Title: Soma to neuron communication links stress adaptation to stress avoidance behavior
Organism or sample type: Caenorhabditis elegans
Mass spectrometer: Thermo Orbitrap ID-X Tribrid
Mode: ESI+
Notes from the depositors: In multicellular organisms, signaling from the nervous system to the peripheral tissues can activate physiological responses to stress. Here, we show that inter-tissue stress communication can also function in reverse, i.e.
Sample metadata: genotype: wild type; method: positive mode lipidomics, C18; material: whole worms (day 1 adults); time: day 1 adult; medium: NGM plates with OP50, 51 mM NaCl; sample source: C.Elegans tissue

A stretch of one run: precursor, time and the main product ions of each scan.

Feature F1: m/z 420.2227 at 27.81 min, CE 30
74.0966(89),
97.0647(79),
103.1419(75),
113.0597(78),
115.0753(73),
156.0430(63),
169.0864(100)

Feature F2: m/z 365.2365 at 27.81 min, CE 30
59.0604(100),
104.9929(80),
118.7726(56),
147.8410(64)

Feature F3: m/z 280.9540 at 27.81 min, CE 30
87.0842(12),
104.9920(100),
123.0795(16)

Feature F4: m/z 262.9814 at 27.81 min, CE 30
63.6133(20),
78.5680(17),
99.0804(19),
104.9921(100),
160.3906(16),
224.3643(19)

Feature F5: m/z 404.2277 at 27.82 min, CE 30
87.4046(29),
88.1120(100),
94.9653(27),
113.0605(32),
191.3367(31)

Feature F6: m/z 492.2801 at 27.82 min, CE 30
59.0602(82),
88.1119(100),
99.0438(71),
359.6891(60),
388.2881(57)

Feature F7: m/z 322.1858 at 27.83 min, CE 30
68.0551(100),
96.5868(100)

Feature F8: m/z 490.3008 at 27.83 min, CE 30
65.8853(30),
73.8849(30),
88.1119(100),
123.8604(25),
248.8283(25),
268.1372(27)

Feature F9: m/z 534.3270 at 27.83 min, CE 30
59.0604(100),
88.1122(89),
94.7424(69),
238.1138(69)

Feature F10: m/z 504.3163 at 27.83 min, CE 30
59.0601(54),
88.1121(100),
93.9955(35),
99.0440(36),
328.0344(30),
427.9680(39)

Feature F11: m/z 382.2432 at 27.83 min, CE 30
87.1171(92),
117.9754(97),
130.0402(100),
171.9767(98)

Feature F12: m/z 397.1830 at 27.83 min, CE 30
73.9991(79),
116.4566(100),
120.6690(89),
219.8837(90),
341.8124(89)

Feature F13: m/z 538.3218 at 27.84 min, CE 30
161.3686(97),
360.0239(100)

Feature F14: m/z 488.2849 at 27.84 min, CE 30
88.1119(100),
123.0804(65),
135.9331(57),
321.2253(71),
478.3814(56)

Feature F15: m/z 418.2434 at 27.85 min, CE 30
59.0607(52),
74.0966(74),
88.1121(100),
97.0644(56),
99.0436(48)

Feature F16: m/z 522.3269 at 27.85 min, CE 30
88.1117(97),
97.0653(100),
113.0591(68),
117.0935(56),
188.2253(55),
389.3020(60)

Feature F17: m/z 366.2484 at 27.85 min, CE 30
54.2346(84),
64.1471(81),
89.3610(89),
97.9124(93),
126.5764(93),
130.3430(84),
150.1410(84),
212.7146(100)

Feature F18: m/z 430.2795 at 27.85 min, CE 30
60.6235(32),
62.8597(32),
88.1120(100),
138.5318(35),
164.2134(35),
205.0958(29),
231.6203(32)

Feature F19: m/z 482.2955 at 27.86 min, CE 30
97.0646(100),
102.0173(98),
327.2801(94)

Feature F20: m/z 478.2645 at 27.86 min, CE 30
99.0436(100),
113.5357(40),
188.8714(40),
198.3486(47),
221.3853(41)

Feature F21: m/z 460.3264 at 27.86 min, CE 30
59.0603(82),
67.9250(76),
74.0963(62),
88.1122(100),
213.8416(64),
228.9680(77),
299.1955(73),
320.0473(69),
320.1768(65)

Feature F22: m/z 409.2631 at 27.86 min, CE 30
95.8635(72),
97.0649(100),
99.9899(56),
101.1983(64),
127.3101(69)

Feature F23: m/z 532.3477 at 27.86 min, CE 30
59.0602(68),
88.1121(100),
162.2027(58),
244.2639(67)

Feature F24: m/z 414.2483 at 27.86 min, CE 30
56.9148(41),
88.1118(100),
89.1490(43),
109.6246(51)

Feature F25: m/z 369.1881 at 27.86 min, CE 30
56.6308(85),
72.7975(93),
94.2185(100),
107.5931(82),
147.4420(83),
241.1519(85),
270.8391(86)

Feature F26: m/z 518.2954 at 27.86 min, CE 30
88.1118(100),
168.9873(67)

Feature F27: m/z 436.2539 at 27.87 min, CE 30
74.0963(95),
97.0644(100),
260.8316(76),
268.8233(76)

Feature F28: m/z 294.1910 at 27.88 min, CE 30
63.5962(92),
149.6332(97),
271.2111(100)

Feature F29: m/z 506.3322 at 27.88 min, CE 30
54.9673(21),
75.5608(21),
87.2581(23),
88.1120(100),
149.9058(27)

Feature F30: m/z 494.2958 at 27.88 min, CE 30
62.7764(65),
101.0592(100),
123.0793(87),
175.3314(72)

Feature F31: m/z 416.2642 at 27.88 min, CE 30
55.9319(52),
58.7891(51),
77.5581(54),
79.1768(53),
84.3039(56),
88.1122(100),
104.4053(56),
138.4787(63),
139.4586(49),
244.0822(49)

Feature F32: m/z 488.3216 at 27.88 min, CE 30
52.9536(52),
88.1122(100),
99.0439(56),
320.8368(64),
326.9380(56),
397.2087(75)

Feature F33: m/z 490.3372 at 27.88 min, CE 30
59.0602(71),
88.1117(100),
115.0755(48),
123.1173(49),
314.7307(43),
336.2823(41)

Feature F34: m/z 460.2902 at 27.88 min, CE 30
59.0602(91),
74.0963(68),
88.1119(100),
102.1277(68),
119.0856(87),
313.2804(55)

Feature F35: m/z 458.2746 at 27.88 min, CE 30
78.9828(43),
88.1121(100),
100.9289(52),
156.0674(50),
370.2576(54)

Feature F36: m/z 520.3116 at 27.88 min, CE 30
88.1127(100),
97.0644(88),
283.9881(85),
312.1844(87),
330.1479(100),
330.3430(74),
331.7025(79),
517.4167(84)

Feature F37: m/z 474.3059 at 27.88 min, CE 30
59.0602(61),
88.1118(100),
99.0802(40),
208.0096(40)

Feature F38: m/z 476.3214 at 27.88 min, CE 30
88.1119(100),
99.0439(80),
276.1064(64),
336.5607(68),
433.6116(64)

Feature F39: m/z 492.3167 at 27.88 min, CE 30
54.1619(100),
65.5971(90),
68.3113(89),
74.0963(89),
152.3584(99),
327.3080(91)

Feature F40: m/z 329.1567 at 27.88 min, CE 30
50.9520(69),
74.0965(100),
147.1229(82),
266.0742(85),
273.9189(100)

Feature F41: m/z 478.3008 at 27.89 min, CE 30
59.0603(100),
88.1115(44),
97.0649(67),
99.0434(47),
111.0795(48),
127.0122(44),
249.2678(55)

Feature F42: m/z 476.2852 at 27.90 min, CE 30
59.0605(98),
60.5188(91),
74.0959(91),
88.1117(100),
100.1857(79)

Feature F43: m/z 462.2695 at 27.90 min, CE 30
57.0678(54),
88.1119(100),
97.0643(90),
99.0442(89),
102.1274(52),
143.9218(56),
183.8271(57),
335.6927(69)

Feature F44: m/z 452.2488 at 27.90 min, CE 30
124.8332(97),
143.8850(100),
179.0717(87)

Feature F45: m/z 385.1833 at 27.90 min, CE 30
88.1116(92),
123.0425(100),
168.0712(69),
232.2149(76),
253.8931(70),
348.4280(76)

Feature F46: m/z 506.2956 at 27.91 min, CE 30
59.0600(44),
88.1120(100),
97.0651(45),
99.0437(40),
339.7428(30)

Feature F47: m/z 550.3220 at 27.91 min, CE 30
69.5163(92),
80.5884(95),
85.6249(90),
97.0649(100),
108.8123(94),
249.7064(82)

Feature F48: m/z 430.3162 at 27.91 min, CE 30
88.1121(100),
115.9119(27),
119.0320(33),
417.8575(35)

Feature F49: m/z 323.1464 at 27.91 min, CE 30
58.2340(68),
58.2645(50),
201.5889(55),
272.2260(48),
280.6396(50),
323.1483(100)

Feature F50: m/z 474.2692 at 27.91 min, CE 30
63.9252(34),
65.9030(40),
88.1119(100),
137.0589(40),
188.9923(39),
302.0016(39)

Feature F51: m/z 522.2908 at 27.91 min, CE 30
64.9709(43),
88.1121(100),
97.0647(59),
123.0804(53),
210.1816(42),
399.2238(46)

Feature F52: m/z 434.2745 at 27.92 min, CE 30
56.0011(32),
74.0965(88),
88.1124(100),
97.0650(53),
99.0437(45),
123.0803(33)

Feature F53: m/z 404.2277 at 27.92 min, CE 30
88.1122(100),
97.0646(41),
126.1291(39),
260.0467(53),
288.7781(39)

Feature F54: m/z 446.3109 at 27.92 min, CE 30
88.1121(100),
102.1272(68),
214.4398(41)

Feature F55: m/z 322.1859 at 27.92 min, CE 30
81.0057(100),
99.0437(91),
100.8877(90),
147.0780(88),
248.8285(97),
260.2104(93)

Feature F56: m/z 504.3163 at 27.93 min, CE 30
88.1119(100),
123.0808(83),
214.6543(57)

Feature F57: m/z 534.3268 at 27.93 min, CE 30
59.0602(99),
97.0649(89),
113.0578(86),
113.0768(76),
145.8711(88),
157.0684(81),
180.8109(100),
180.9738(87),
404.9922(95)

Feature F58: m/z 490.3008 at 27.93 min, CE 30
59.9566(41),
88.1121(100),
99.0437(40),
136.1725(39),
157.0845(33),
189.1962(37),
208.1195(36)

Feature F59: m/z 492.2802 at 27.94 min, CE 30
59.0602(68),
88.1121(100),
95.0854(64),
97.0645(58),
113.0593(64),
123.0811(70),
437.3467(72)

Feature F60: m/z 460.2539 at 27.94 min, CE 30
88.0827(48),
88.1121(100),
93.8818(46),
97.0647(44),
119.0855(74),
135.0531(54)

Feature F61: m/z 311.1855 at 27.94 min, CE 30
50.4059(92),
54.2678(86),
79.5058(81),
88.4534(100),
193.9733(77)

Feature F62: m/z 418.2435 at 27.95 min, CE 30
59.0764(33),
74.0965(54),
88.1121(100),
97.0646(40),
99.0441(60),
113.0592(41),
118.0641(36)

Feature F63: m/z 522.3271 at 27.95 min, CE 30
95.0481(75),
99.0437(100),
146.3277(74),
150.9750(64)

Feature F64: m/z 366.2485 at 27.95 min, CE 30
50.9437(94),
52.0734(92),
75.0888(100),
104.9093(98)

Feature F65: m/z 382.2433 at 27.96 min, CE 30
54.4403(100),
66.2512(91),
252.7036(100)

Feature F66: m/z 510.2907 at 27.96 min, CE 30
91.2323(97),
97.0649(100),
104.5459(90),
146.9568(96),
166.4406(95),
237.4161(96),
272.1673(93)

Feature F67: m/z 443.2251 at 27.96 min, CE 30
59.0605(74),
107.0831(100),
123.0422(100),
266.2395(74),
348.0944(79),
394.4873(81)

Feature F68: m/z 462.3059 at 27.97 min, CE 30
59.0605(40),
88.1122(100),
92.8847(39),
97.0649(42),
99.0440(31),
111.0800(38),
113.0591(31),
201.1484(33)

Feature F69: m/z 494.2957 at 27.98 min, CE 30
59.0603(81),
99.0443(100),
122.3007(91),
160.6329(94)

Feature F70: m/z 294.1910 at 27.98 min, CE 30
106.4962(74),
112.1098(86),
143.2406(76),
154.3990(100)

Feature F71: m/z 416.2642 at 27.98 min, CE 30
59.0606(44),
88.1121(100),
97.0645(49),
102.1277(47),
169.0857(53)

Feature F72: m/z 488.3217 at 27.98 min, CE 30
67.2635(44),
70.2999(52),
88.1120(100),
96.4562(53),
203.2124(49)

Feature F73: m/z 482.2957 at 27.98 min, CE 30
136.9753(100),
186.8997(84),
436.0586(81),
460.5455(82)

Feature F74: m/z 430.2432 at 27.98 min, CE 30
53.4657(33),
59.0602(44),
68.4558(37),
86.1618(39),
88.1118(100),
153.5856(37),
169.0879(35)
